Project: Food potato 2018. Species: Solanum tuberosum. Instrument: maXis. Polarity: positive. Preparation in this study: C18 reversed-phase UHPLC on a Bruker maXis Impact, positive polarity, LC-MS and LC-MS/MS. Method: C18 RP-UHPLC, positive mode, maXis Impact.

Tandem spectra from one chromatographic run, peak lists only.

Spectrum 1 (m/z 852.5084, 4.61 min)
# m/z (Th) | int
852.508 | 999
116.069 | 18
850.491 | 15
136.076 | 11
86.095 | 9
70.064 | 7

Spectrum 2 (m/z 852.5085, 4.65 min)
# m/z (Th) | int
852.508 | 999
850.479 | 12
116.070 | 8

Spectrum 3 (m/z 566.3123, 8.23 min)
# m/z (Th) | int
262.251 | 999
263.257 | 212
516.480 | 198
162.075 | 189
261.035 | 89
144.064 | 84
517.477 | 84
350.307 | 62
84.044 | 57
109.029 | 45
94.066 | 42
162.053 | 41
499.475 | 41

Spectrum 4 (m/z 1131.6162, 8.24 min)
# m/z (Th) | int
534.489 | 999
516.478 | 423
535.491 | 360
261.036 | 223
262.252 | 212
598.138 | 210
162.075 | 204
1131.615 | 194
517.480 | 149
952.535 | 86
776.509 | 60
599.143 | 49
536.496 | 45
953.542 | 45
263.257 | 29
777.507 | 29
437.071 | 28
518.483 | 20

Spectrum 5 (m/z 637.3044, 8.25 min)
# m/z (Th) | int
581.243 | 999
637.306 | 357
582.246 | 337
393.085 | 287
525.179 | 275
337.022 | 209
526.184 | 75
583.245 | 64
469.121 | 55
147.117 | 46
295.109 | 38
394.092 | 37
338.027 | 37
239.045 | 30
470.123 | 26

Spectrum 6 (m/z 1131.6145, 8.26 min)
# m/z (Th) | int
534.487 | 999
516.477 | 467
535.492 | 338
598.138 | 232
262.253 | 230
261.037 | 211
162.075 | 175
517.480 | 167
1131.617 | 159
952.538 | 109
536.493 | 75
953.543 | 56
776.507 | 55
599.143 | 50
263.257 | 28
245.227 | 27
437.066 | 23
777.506 | 22
262.040 | 22
954.549 | 21
163.079 | 21
296.262 | 21

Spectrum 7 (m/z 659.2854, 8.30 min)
# m/z (Th) | int
659.287 | 999
583.249 | 107
365.103 | 45

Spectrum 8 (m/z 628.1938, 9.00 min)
# m/z (Th) | int
355.070 | 999
223.063 | 580
299.061 | 456
285.009 | 392
356.070 | 362
225.043 | 250
371.101 | 219
357.068 | 193
359.027 | 183
300.066 | 152
281.051 | 139
224.063 | 105
429.087 | 103
266.998 | 101
297.080 | 95
287.004 | 74
286.009 | 69
372.099 | 68
226.042 | 63
73.048 | 53
149.044 | 53
373.087 | 51

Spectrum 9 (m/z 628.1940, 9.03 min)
# m/z (Th) | int
355.069 | 999
285.009 | 536
223.061 | 454
299.059 | 450
356.071 | 402
225.041 | 320
300.061 | 251
359.026 | 222
357.065 | 218
371.100 | 194
281.051 | 171
286.007 | 126
360.027 | 110
301.058 | 101
429.090 | 100
224.063 | 99
361.026 | 88
372.100 | 76
73.047 | 72
625.041 | 66
167.055 | 64
365.103 | 63

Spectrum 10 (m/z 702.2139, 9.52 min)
# m/z (Th) | int
355.070 | 999
299.062 | 683
223.063 | 657
359.028 | 474
285.010 | 360
371.103 | 319
356.070 | 318
429.087 | 240
225.043 | 224
360.031 | 205
357.065 | 194
300.063 | 156
286.009 | 152
430.089 | 148
224.064 | 146
341.017 | 142
301.058 | 135
149.045 | 134
365.105 | 132
372.103 | 116
281.049 | 113
167.055 | 110

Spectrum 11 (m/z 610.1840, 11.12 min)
# m/z (Th) | int
355.069 | 999
285.009 | 679
356.071 | 513
239.094 | 497
299.060 | 456
221.084 | 272
357.067 | 230
167.054 | 189
149.043 | 184
240.094 | 152
281.048 | 145
418.989 | 139
286.009 | 139
147.062 | 123
344.976 | 122
300.060 | 120
400.984 | 114
73.050 | 90
419.995 | 86
287.004 | 83
365.109 | 82
415.033 | 74
